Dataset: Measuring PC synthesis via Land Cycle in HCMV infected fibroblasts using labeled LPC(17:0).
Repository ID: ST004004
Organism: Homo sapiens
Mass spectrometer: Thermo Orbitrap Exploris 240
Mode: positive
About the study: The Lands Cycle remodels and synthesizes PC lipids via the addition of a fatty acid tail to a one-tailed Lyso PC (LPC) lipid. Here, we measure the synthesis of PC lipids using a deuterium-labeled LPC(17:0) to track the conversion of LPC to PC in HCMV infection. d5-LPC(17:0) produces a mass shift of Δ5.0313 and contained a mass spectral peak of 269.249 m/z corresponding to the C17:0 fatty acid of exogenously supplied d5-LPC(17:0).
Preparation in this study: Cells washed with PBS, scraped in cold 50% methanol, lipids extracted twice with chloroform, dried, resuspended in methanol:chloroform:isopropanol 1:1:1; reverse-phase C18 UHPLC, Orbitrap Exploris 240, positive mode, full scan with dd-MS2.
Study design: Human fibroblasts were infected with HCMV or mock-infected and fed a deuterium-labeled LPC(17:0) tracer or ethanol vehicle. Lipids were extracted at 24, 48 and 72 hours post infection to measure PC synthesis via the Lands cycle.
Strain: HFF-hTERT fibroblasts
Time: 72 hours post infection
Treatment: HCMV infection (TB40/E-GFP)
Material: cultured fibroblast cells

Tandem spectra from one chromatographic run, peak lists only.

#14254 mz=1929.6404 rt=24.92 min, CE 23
193.4893 [778] 278.2774 [867] 349.4950 [927] 781.7654 [890] 827.4827 [999]

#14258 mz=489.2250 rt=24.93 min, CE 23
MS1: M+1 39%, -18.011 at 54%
64.4677 [844] 65.3922 [891] 76.8214 [999] 90.2299 [908] 143.5532 [969] 164.4459 [990] 295.6528 [952]

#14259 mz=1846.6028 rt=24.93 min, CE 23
151.6729 [912] 242.9041 [875] 341.7609 [963] 426.3314 [868] 524.3581 [999] 536.1326 [887]

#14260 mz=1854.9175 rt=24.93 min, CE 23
181.8157 [896] 194.3248 [927] 248.4641 [933] 294.5842 [900] 382.8262 [894] 503.7430 [999] 853.7217 [819]

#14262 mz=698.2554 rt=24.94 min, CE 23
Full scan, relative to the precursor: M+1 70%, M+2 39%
87.9511 [300] 108.0351 [342] 130.9480 [340] 138.8950 [293] 139.8355 [405] 221.0849 [522] 239.0947 [999] 295.1032 [682] 369.1222 [713] 459.2924 [367] 631.3701 [337]

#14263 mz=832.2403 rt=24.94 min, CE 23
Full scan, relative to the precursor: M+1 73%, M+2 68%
151.9920 [76] 197.1252 [68] 221.0844 [191] 239.0952 [245] 281.0522 [103] 299.0611 [415] 355.0700 [999] 415.0376 [159] 429.0890 [255] 471.1909 [79]

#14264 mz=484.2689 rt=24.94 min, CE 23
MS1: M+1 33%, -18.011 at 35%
127.0080 [668] 134.8721 [687] 175.0851 [818] 484.2755 [999]

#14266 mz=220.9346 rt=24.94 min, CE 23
52.5411 [223] 53.3282 [186] 66.4330 [168] 70.8014 [168] 90.9766 [999] 94.8876 [239] 98.2518 [198] 109.4824 [189] 123.5043 [200] 143.7887 [207]

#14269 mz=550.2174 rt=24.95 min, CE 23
65.2397 [895] 71.4772 [877] 78.3413 [835] 89.7828 [798] 90.4003 [722] 95.1717 [806] 175.9014 [861] 268.7494 [880] 396.4241 [999]

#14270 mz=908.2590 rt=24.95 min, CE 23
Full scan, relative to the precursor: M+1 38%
95.9176 [619] 116.5603 [631] 162.2223 [584] 204.3938 [596] 429.0906 [999] 457.9236 [638]

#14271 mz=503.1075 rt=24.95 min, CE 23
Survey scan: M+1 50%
68.9777 [333] 81.8909 [341] 281.0508 [727] 299.0618 [999] 376.6899 [377] 415.0378 [919]

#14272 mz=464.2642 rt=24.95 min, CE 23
91.9911 [879] 165.2077 [771] 176.1132 [813] 300.8629 [939] 381.9466 [811] 394.9063 [913] 445.2453 [999] 450.3545 [859]

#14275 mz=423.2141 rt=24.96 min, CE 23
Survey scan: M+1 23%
98.1132 [76] 201.8973 [89] 214.9345 [78] 222.7896 [82] 297.0861 [72] 324.7842 [74] 400.4610 [83] 423.2138 [999]

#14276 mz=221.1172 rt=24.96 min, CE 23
90.9767 [272] 96.9607 [61] 199.0319 [52] 201.8973 [62] 221.1173 [999]

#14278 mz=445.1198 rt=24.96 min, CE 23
60.0204 [526] 65.9184 [538] 70.8844 [493] 87.0710 [457] 87.9322 [512] 93.0721 [652] 143.1358 [530] 169.1685 [565] 196.9780 [544] 359.0276 [999]

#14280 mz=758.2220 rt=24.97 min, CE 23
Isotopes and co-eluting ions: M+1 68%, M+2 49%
149.0450 [94] 167.0556 [119] 221.0848 [130] 225.0440 [124] 239.0950 [202] 281.0510 [283] 295.1030 [91] 299.0617 [999] 341.0183 [101] 355.0696 [343] 359.0277 [343] 415.0367 [370] 429.0880 [579] 503.1069 [613]

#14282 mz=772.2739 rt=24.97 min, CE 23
90.9904 [707] 107.9566 [875] 109.0496 [742] 195.8754 [819] 239.0955 [999] 256.7245 [884] 317.3217 [808] 348.3852 [787] 371.3027 [827] 734.7108 [861]

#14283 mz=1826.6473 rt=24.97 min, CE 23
191.2755 [560] 191.2869 [551] 202.0888 [999] 228.7427 [642] 360.1277 [588] 377.3490 [615] 466.6320 [585] 598.2086 [743] 884.9439 [593] 944.6034 [610] 1045.0713 [556] 1263.8173 [663] 1389.9381 [595] 1496.7634 [745]

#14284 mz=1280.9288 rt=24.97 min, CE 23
136.9456 [706] 220.0691 [701] 413.8734 [758] 717.8153 [706] 944.0103 [999] 1129.9240 [876] 1217.8875 [741]

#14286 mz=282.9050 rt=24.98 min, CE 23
63.2218 [999] 74.3898 [705] 76.1421 [741] 76.4974 [756] 102.1096 [767] 207.3933 [802]

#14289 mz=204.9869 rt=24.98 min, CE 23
87.0574 [161] 88.9781 [226] 204.9869 [999]

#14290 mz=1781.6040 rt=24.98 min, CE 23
193.0440 [564] 202.0888 [999] 238.7114 [559] 348.5370 [637] 411.1228 [544] 422.1032 [569] 662.9629 [654] 1057.0426 [674] 1552.1648 [772] 1660.2301 [702] 1779.3518 [664]

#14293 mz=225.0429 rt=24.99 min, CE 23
83.9571 [248] 141.0375 [258] 225.0430 [999]

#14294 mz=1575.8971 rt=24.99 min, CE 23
168.6658 [742] 242.4998 [954] 260.5942 [999] 261.4997 [785] 314.2693 [831] 345.1122 [715] 433.9308 [728] 678.6542 [887] 799.2272 [829] 801.6047 [913] 1221.6696 [844]

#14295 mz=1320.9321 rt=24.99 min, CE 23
202.0657 [999] 271.1168 [676] 322.8308 [790] 423.3508 [611] 441.2122 [674] 632.9778 [782] 877.3211 [674] 985.5170 [669] 1123.9890 [787] 1316.0272 [824]

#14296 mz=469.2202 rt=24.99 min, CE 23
107.0749 [564] 150.0912 [556] 245.0981 [544] 362.1827 [600] 408.1081 [565] 469.2195 [999]

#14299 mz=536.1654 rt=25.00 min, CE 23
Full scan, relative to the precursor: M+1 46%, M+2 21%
98.0215 [325] 202.0655 [489] 235.1669 [317] 279.7013 [304] 281.0513 [514] 299.0614 [999] 332.3239 [381] 415.0368 [544] 503.1035 [690] 531.7535 [343]

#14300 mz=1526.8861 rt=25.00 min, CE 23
176.0598 [581] 231.5574 [761] 287.1771 [639] 772.6343 [658] 777.3335 [599] 1036.3406 [640] 1139.2640 [658] 1387.0951 [999]

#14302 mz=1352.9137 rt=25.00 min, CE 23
236.2420 [948] 443.9564 [881] 467.2306 [877] 582.7720 [994] 590.6500 [999] 615.5179 [999] 812.5792 [862]

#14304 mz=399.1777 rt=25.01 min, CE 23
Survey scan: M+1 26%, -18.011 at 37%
73.0268 [26] 88.9461 [29] 175.0447 [26] 209.1105 [26] 228.7992 [27] 399.1779 [999]

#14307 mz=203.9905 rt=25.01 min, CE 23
57.9791 [151] 66.8963 [151] 70.9745 [123] 75.9799 [116] 83.0385 [126] 113.9886 [138] 126.0265 [121] 131.9315 [135] 202.0656 [192] 203.9904 [999]

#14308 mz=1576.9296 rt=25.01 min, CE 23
167.1104 [656] 168.0966 [603] 238.2795 [875] 476.5966 [760] 1226.1257 [708] 1497.2076 [999]

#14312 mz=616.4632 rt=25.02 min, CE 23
78.8083 [756] 80.3450 [999] 81.8572 [821] 82.1948 [956] 86.3275 [801] 91.5223 [822] 94.0132 [940] 95.6841 [903] 130.6678 [887] 167.0885 [841] 370.6521 [957]

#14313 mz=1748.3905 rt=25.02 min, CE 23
150.6098 [929] 154.6220 [967] 155.6453 [819] 207.6387 [875] 350.2489 [993] 1043.1898 [995] 1122.2413 [871] 1247.4573 [999] 1664.1812 [952]

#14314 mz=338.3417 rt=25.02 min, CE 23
94.6988 [879] 119.9521 [696] 140.4728 [773] 277.6807 [999] 312.2115 [703] 338.3406 [845]

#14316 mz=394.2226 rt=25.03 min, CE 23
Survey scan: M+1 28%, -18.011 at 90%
55.9060 [824] 67.0343 [974] 229.8857 [951] 363.7892 [999]

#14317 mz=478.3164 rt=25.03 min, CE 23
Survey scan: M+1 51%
74.0064 [813] 285.7760 [999] 361.6765 [937] 371.2676 [765]

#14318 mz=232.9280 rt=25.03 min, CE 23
51.9708 [939] 62.8890 [999]

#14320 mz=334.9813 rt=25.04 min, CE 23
144.9635 [532] 193.0486 [536] 205.0236 [999] 215.1251 [448] 221.8778 [463]

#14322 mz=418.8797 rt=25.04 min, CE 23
60.0000 [785] 108.1256 [815] 128.8935 [828] 194.8406 [884] 276.3307 [999] 348.3481 [980]

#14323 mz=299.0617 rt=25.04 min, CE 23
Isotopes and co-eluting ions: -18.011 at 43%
62.0144 [412] 79.8924 [451] 80.8886 [406] 299.0616 [999]

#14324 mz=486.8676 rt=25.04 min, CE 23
87.1008 [991] 91.8579 [891] 100.0409 [846] 114.9188 [855] 209.0426 [999] 216.0099 [834] 222.0381 [761] 223.1544 [854] 304.7411 [785] 328.1786 [954]

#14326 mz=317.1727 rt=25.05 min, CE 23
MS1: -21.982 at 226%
50.1326 [987] 52.0081 [828] 57.4593 [999] 84.8621 [974] 107.7775 [947] 112.5550 [866] 114.9674 [807] 183.7164 [888] 230.3510 [839] 269.4601 [699]

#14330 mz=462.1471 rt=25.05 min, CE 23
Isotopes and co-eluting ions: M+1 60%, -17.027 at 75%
91.9997 [677] 101.9918 [662] 220.2377 [999] 373.2875 [782]

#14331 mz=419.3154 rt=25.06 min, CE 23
60.0001 [647] 60.9219 [719] 88.9781 [999] 162.8768 [630] 228.9431 [746] 294.7964 [691] 372.0333 [661] 378.0984 [685]

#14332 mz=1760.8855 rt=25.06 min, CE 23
153.0034 [990] 190.8046 [946] 220.9558 [890] 251.3953 [821] 291.4949 [866] 469.5301 [873] 633.2812 [850] 817.1765 [814] 924.6303 [892] 957.6953 [999] 996.4893 [956]

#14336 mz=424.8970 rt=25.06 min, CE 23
53.9864 [999] 228.1980 [831] 254.9849 [917]

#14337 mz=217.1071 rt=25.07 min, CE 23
79.0237 [210] 92.0695 [235] 101.0462 [209] 101.9195 [224] 126.0002 [195] 155.0706 [344] 217.1068 [999]

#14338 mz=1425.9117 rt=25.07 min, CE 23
150.0688 [915] 294.9923 [999] 778.8188 [903] 788.9003 [928]

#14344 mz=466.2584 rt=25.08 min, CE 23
50.6583 [919] 50.8891 [996] 85.1988 [939] 92.2441 [976] 97.9967 [899] 99.9875 [999] 101.5107 [967] 129.4332 [964] 169.7773 [990] 183.6054 [936] 397.8188 [892]

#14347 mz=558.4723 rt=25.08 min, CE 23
269.1690 [816] 330.8244 [999] 476.2955 [825] 498.6876 [988]

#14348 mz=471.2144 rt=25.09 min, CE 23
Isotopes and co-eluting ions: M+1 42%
95.9783 [196] 169.7981 [212] 246.7660 [186] 265.1388 [177] 272.9963 [209] 288.2647 [188] 420.1329 [187] 471.2125 [999]

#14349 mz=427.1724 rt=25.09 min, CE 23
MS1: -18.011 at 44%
52.8941 [189] 140.1766 [201] 141.9926 [235] 218.9193 [204] 258.9643 [207] 382.0756 [214] 416.2104 [236] 420.6868 [218] 427.1736 [999]

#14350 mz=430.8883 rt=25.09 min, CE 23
52.9548 [480] 60.9018 [569] 99.1180 [453] 174.0797 [577] 201.1402 [555] 312.0041 [483] 361.0242 [999] 379.2081 [592]

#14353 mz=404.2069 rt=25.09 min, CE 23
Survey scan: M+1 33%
62.6132 [920] 79.1429 [936] 83.6319 [999] 99.3868 [998] 101.2752 [945] 123.3420 [848]

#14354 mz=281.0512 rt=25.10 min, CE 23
106.9912 [336] 121.8674 [330] 125.1556 [339] 177.8153 [365] 281.0514 [999]

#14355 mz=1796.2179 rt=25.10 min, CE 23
270.7416 [778] 351.1999 [798] 382.9572 [837] 395.2777 [820] 405.0960 [833] 433.3899 [803] 466.2485 [776] 779.7258 [929] 854.3697 [865] 946.4929 [999] 1028.3604 [899] 1112.0568 [881] 1166.7803 [958] 1255.3782 [925]

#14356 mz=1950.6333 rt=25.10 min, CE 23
199.9386 [684] 200.5027 [738] 232.8426 [872] 239.1822 [999] 361.7860 [769] 395.9583 [767] 531.2464 [719] 667.8904 [899] 1428.9760 [788] 1607.2880 [938] 1627.8583 [828] 1813.1160 [925]

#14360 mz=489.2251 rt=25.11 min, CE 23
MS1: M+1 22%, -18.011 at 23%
55.0450 [76] 58.9925 [68] 68.9648 [68] 69.9572 [89] 489.2256 [999]

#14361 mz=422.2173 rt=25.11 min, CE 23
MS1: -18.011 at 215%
54.9359 [999] 67.0463 [850] 88.9781 [944] 140.0622 [784]
